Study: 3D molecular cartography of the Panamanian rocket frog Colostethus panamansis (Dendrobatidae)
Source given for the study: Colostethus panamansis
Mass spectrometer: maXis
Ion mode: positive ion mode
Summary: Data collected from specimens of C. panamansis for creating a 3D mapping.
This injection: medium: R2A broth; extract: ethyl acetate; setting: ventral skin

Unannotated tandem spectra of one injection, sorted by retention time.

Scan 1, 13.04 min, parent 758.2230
167.055 0.31, 225.043 0.31, 239.094 0.40, 299.062 1.00, 300.062 0.24, 355.070 0.31, 359.027 0.53, 415.038 0.30, 429.086 0.21, 503.104 0.17

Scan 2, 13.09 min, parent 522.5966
101.069 0.03, 175.037 0.03, 179.067 0.04, 195.098 0.03, 237.111 0.05, 270.324 0.04, 282.316 0.03, 462.370 0.02, 520.491 0.02, 522.598 1.00

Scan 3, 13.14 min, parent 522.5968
209.083 0.04, 217.161 0.04, 250.118 0.04, 255.169 0.03, 268.267 0.05, 270.314 0.05, 271.210 0.05, 337.151 0.03, 488.500 0.03, 522.594 1.00

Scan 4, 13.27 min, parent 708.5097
439.201 0.13, 495.266 0.79, 496.269 0.28, 551.329 1.00, 552.334 0.36, 607.390 0.89, 608.396 0.32, 663.453 0.81, 664.458 0.29, 708.514 0.10

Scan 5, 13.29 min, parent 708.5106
439.204 0.16, 495.266 0.72, 496.269 0.28, 551.331 1.00, 552.331 0.30, 607.393 0.82, 608.396 0.28, 663.454 0.59, 664.452 0.25, 708.513 0.08

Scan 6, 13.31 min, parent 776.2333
223.064 0.39, 281.051 0.25, 285.013 0.43, 299.061 0.80, 300.065 0.28, 355.072 1.00, 356.069 0.35, 359.028 0.40, 371.103 0.25, 429.085 0.23

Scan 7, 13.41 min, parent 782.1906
299.065 0.38, 300.061 0.33, 301.059 0.49, 355.072 0.54, 356.073 0.54, 357.070 0.75, 360.028 0.28, 361.025 0.38, 373.097 0.26, 782.187 1.00

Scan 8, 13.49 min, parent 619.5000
264.046 0.26, 266.169 0.34, 376.319 0.47, 377.323 0.23, 393.971 0.16, 540.014 0.33, 559.515 0.39, 616.579 0.24, 617.322 0.15, 619.504 1.00

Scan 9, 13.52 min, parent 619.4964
139.081 0.06, 266.172 0.17, 293.206 0.06, 376.316 0.13, 393.980 0.08, 477.991 0.06, 540.009 0.08, 559.515 0.25, 560.523 0.08, 619.501 1.00

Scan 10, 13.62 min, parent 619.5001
123.080 0.07, 266.165 0.08, 371.967 0.11, 376.321 0.12, 393.983 0.07, 559.512 0.13, 560.525 0.12, 616.578 0.24, 617.596 0.09, 619.502 1.00

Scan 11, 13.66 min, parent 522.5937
219.101 0.05, 224.063 0.04, 230.177 0.04, 245.075 0.05, 253.110 0.04, 293.090 0.04, 318.995 0.04, 445.337 0.04, 485.332 0.06, 522.599 1.00

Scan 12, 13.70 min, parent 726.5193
117.091 1.00, 175.133 0.53, 233.172 0.39, 237.072 0.30, 237.109 0.22, 273.188 0.23, 429.284 0.22, 447.305 0.22, 685.434 0.55, 686.447 0.28

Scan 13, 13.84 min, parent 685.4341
175.153 0.09, 197.989 0.09, 239.092 0.20, 245.079 0.13, 355.074 0.17, 359.034 0.33, 360.029 0.10, 429.094 0.10, 430.094 0.09, 685.438 1.00

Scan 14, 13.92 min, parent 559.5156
168.109 0.05, 273.181 0.10, 299.114 0.04, 335.157 0.05, 379.216 0.05, 499.368 0.10, 503.285 0.06, 515.308 0.04, 557.477 0.04, 559.516 1.00

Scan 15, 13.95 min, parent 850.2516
285.012 0.22, 299.062 0.33, 355.070 1.00, 356.069 0.32, 357.067 0.23, 359.030 0.51, 360.026 0.23, 371.101 0.49, 373.094 0.25, 429.090 0.31

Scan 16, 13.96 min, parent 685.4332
168.059 0.12, 359.028 0.20, 418.997 0.09, 423.149 0.11, 429.088 0.10, 497.267 0.10, 511.149 0.10, 559.513 0.17, 683.524 0.12, 685.436 1.00

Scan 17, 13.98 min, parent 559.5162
191.025 0.04, 256.022 0.04, 273.180 0.05, 299.116 0.05, 326.072 0.04, 499.372 0.04, 515.320 0.08, 526.486 0.05, 557.447 0.05, 559.516 1.00

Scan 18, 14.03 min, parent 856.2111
299.063 0.13, 301.066 0.12, 355.068 0.21, 356.069 0.17, 357.067 0.22, 358.069 0.08, 359.029 0.12, 360.026 0.10, 371.106 0.08, 856.210 1.00

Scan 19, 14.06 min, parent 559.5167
133.103 0.05, 158.965 0.06, 179.071 0.05, 205.050 0.05, 216.922 0.06, 217.114 0.05, 218.919 0.05, 251.028 0.07, 423.125 0.04, 559.517 1.00

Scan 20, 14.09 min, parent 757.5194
157.119 0.09, 186.124 0.08, 226.953 0.08, 233.174 0.09, 365.202 0.07, 376.980 0.11, 429.259 0.07, 691.517 0.09, 755.678 0.09, 757.519 1.00

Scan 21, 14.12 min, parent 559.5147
158.966 0.13, 198.864 0.04, 216.924 0.08, 226.951 0.17, 257.073 0.03, 311.150 0.03, 319.076 0.04, 557.438 0.17, 557.493 0.03, 559.518 1.00

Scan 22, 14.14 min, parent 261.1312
106.067 0.07, 111.092 0.05, 159.105 0.04, 161.090 0.05, 161.129 0.04, 179.102 0.05, 203.026 0.04, 218.148 0.06, 259.114 0.14, 261.130 1.00

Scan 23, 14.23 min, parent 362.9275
158.965 1.00, 159.971 0.09, 177.154 0.08, 226.949 0.37, 233.030 0.09, 251.006 0.08, 292.199 0.07, 297.073 0.08, 318.291 0.11, 360.110 0.08

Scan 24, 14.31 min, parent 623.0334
393.969 0.22, 413.976 0.14, 415.971 0.11, 455.993 0.17, 475.995 0.20, 477.991 0.21, 540.008 0.85, 541.013 0.10, 558.015 0.20, 623.030 1.00

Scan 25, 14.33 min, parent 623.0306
331.956 0.12, 393.968 0.18, 413.973 0.17, 415.971 0.17, 455.987 0.28, 475.992 0.19, 477.987 0.38, 540.006 0.86, 558.019 0.36, 623.031 1.00

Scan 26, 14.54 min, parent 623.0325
331.952 0.12, 393.971 0.21, 413.980 0.16, 415.976 0.10, 455.989 0.20, 475.993 0.17, 477.989 0.31, 540.007 0.90, 558.017 0.35, 623.030 1.00

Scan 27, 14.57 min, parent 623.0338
331.956 0.13, 393.968 0.19, 413.976 0.18, 415.972 0.16, 455.989 0.24, 475.995 0.19, 477.991 0.39, 540.006 0.97, 558.019 0.30, 623.032 1.00

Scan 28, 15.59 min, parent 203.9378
116.974 0.07, 149.902 0.07, 150.913 0.07, 166.939 0.07, 167.918 0.14, 168.937 0.08, 179.957 0.08, 185.932 0.14, 186.933 0.14, 203.937 1.00

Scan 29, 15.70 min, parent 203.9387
118.971 0.06, 149.911 0.15, 167.917 0.22, 168.927 0.08, 180.982 0.05, 184.951 0.08, 185.932 0.18, 186.937 0.08, 201.913 0.05, 203.939 1.00

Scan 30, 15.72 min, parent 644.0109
123.992 0.04, 250.968 0.05, 272.988 0.05, 361.761 0.06, 391.993 0.04, 418.839 0.06, 514.737 0.04, 526.932 0.05, 602.035 0.13, 644.011 1.00

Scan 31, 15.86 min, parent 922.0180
179.028 0.04, 301.136 0.05, 309.055 0.04, 584.675 0.04, 622.028 0.11, 644.003 0.07, 789.990 0.04, 799.880 0.04, 858.702 0.04, 922.009 1.00

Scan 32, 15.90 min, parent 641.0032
110.105 0.50, 209.045 0.45, 299.863 0.53, 334.831 0.41, 434.846 0.45, 519.709 0.48, 527.422 0.43, 585.001 0.50, 598.781 0.46, 602.033 1.00

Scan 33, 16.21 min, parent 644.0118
270.964 0.07, 300.082 0.05, 309.995 0.07, 348.842 0.07, 359.797 0.06, 363.158 0.05, 508.696 0.07, 562.870 0.05, 602.028 0.08, 644.010 1.00

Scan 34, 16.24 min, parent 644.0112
272.942 0.05, 435.980 0.05, 466.777 0.06, 527.823 0.05, 530.076 0.05, 561.169 0.06, 562.741 0.06, 602.025 0.14, 602.296 0.07, 644.011 1.00

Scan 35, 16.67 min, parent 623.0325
331.955 0.11, 393.971 0.24, 413.980 0.14, 415.975 0.12, 455.987 0.17, 475.995 0.20, 477.990 0.36, 540.007 0.85, 558.019 0.32, 623.032 1.00

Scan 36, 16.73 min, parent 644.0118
286.079 0.06, 330.000 0.07, 400.866 0.06, 479.999 0.05, 481.995 0.05, 486.713 0.05, 501.956 0.05, 521.233 0.05, 602.029 0.12, 644.012 1.00

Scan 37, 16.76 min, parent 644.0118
204.978 0.06, 400.910 0.05, 408.676 0.05, 453.752 0.07, 457.974 0.06, 524.710 0.05, 572.757 0.06, 599.758 0.05, 602.021 0.23, 644.014 1.00

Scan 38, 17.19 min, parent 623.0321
331.953 0.11, 393.971 0.21, 413.978 0.14, 415.973 0.14, 455.988 0.22, 475.994 0.22, 477.989 0.39, 540.006 0.91, 558.017 0.30, 623.033 1.00

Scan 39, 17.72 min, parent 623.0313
393.971 0.22, 413.976 0.14, 415.972 0.13, 455.988 0.18, 475.993 0.20, 477.989 0.36, 540.007 0.87, 541.010 0.11, 558.016 0.29, 623.032 1.00

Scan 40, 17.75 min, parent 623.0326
331.955 0.12, 393.971 0.20, 413.978 0.14, 415.970 0.12, 455.987 0.17, 475.993 0.19, 477.988 0.40, 540.006 0.96, 558.017 0.32, 623.032 1.00

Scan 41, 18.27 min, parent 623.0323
393.970 0.22, 413.977 0.11, 415.971 0.14, 455.989 0.19, 475.993 0.19, 477.990 0.32, 540.007 0.88, 541.008 0.11, 558.018 0.28, 623.032 1.00

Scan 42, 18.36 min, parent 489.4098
145.025 0.08, 174.881 0.09, 187.955 0.08, 209.085 0.10, 211.110 0.08, 375.264 0.10, 444.349 1.00, 445.349 0.24, 446.351 0.14, 489.414 0.35

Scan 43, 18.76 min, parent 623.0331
331.952 0.14, 393.972 0.22, 415.974 0.15, 455.989 0.21, 475.993 0.23, 477.988 0.42, 540.006 0.92, 541.006 0.12, 558.015 0.30, 623.033 1.00

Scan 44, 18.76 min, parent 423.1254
140.116 0.09, 148.075 0.08, 159.081 0.08, 193.084 0.09, 291.151 0.08, 295.153 0.12, 333.131 0.70, 334.134 0.12, 375.180 0.08, 423.125 1.00

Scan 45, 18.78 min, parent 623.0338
331.953 0.12, 393.971 0.21, 413.975 0.16, 415.973 0.15, 455.989 0.17, 475.995 0.20, 477.990 0.40, 540.006 0.79, 558.019 0.29, 623.032 1.00

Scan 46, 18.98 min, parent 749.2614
158.095 0.07, 197.084 0.07, 295.154 0.07, 309.152 0.09, 329.156 0.07, 569.290 0.06, 657.294 0.08, 659.274 0.17, 659.355 0.07, 749.269 1.00

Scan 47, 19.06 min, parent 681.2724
121.972 0.05, 173.083 0.07, 254.162 0.05, 287.153 0.08, 545.275 0.08, 591.273 0.15, 592.270 0.08, 635.260 0.04, 679.446 0.06, 681.271 1.00

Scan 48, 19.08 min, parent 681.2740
173.082 0.06, 195.102 0.04, 277.210 0.03, 365.202 0.04, 451.192 0.04, 495.261 0.03, 591.276 0.14, 592.279 0.05, 635.276 0.07, 681.271 1.00

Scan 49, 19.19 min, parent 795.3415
123.046 0.05, 127.074 0.03, 271.093 0.04, 314.219 0.05, 325.163 0.06, 391.405 0.03, 705.346 0.08, 706.341 0.05, 751.338 0.04, 795.340 1.00

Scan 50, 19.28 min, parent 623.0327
393.971 0.21, 413.978 0.10, 415.973 0.10, 455.990 0.18, 475.991 0.20, 477.988 0.29, 540.006 0.69, 541.009 0.11, 558.018 0.25, 623.032 1.00

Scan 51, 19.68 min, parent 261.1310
123.081 0.07, 135.005 0.07, 145.102 0.07, 180.097 0.06, 183.098 0.07, 184.099 0.12, 201.120 0.06, 242.215 0.07, 259.126 0.08, 261.132 1.00

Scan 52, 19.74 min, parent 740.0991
185.077 0.20, 242.135 0.21, 255.122 0.10, 319.225 0.12, 328.146 0.08, 337.161 0.08, 377.237 0.08, 505.341 0.08, 553.987 0.09, 740.096 1.00

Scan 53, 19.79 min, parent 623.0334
393.971 0.23, 413.975 0.23, 415.974 0.16, 455.991 0.18, 475.994 0.31, 477.990 0.57, 540.007 0.82, 541.010 0.12, 558.016 0.34, 623.030 1.00

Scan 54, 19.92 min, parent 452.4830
131.007 0.27, 141.962 0.08, 200.200 0.19, 228.236 0.13, 239.233 0.09, 359.308 0.08, 360.318 0.15, 390.261 0.08, 450.327 0.16, 452.480 1.00

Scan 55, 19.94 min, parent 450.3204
114.099 0.37, 200.208 0.38, 228.232 0.42, 229.149 0.40, 360.323 0.76, 361.318 0.50, 363.230 0.36, 393.236 0.44, 405.276 0.38, 450.315 1.00

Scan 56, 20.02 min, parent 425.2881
107.092 0.14, 162.058 0.07, 187.007 0.06, 193.083 0.08, 216.925 0.06, 295.130 0.07, 298.165 0.20, 309.217 0.06, 382.233 0.20, 425.289 1.00

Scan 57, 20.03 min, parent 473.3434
148.935 0.05, 151.150 0.03, 170.086 0.03, 203.062 0.07, 251.114 0.04, 348.090 0.03, 470.473 0.06, 471.226 0.04, 471.344 0.15, 473.345 1.00

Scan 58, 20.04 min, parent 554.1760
223.064 0.66, 225.040 0.67, 281.050 0.23, 285.012 0.59, 299.061 0.64, 300.059 0.28, 355.070 1.00, 356.073 0.37, 550.630 0.21, 551.632 0.42

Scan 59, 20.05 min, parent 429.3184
158.966 0.12, 167.108 0.07, 178.085 0.04, 226.954 0.15, 284.172 0.05, 298.163 0.11, 382.269 0.09, 387.197 0.04, 427.308 0.14, 429.319 1.00

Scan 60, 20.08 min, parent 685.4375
175.028 0.04, 216.921 0.08, 226.952 0.11, 227.027 0.04, 300.271 0.04, 352.896 0.04, 410.858 0.05, 609.400 0.05, 683.458 0.06, 685.435 1.00
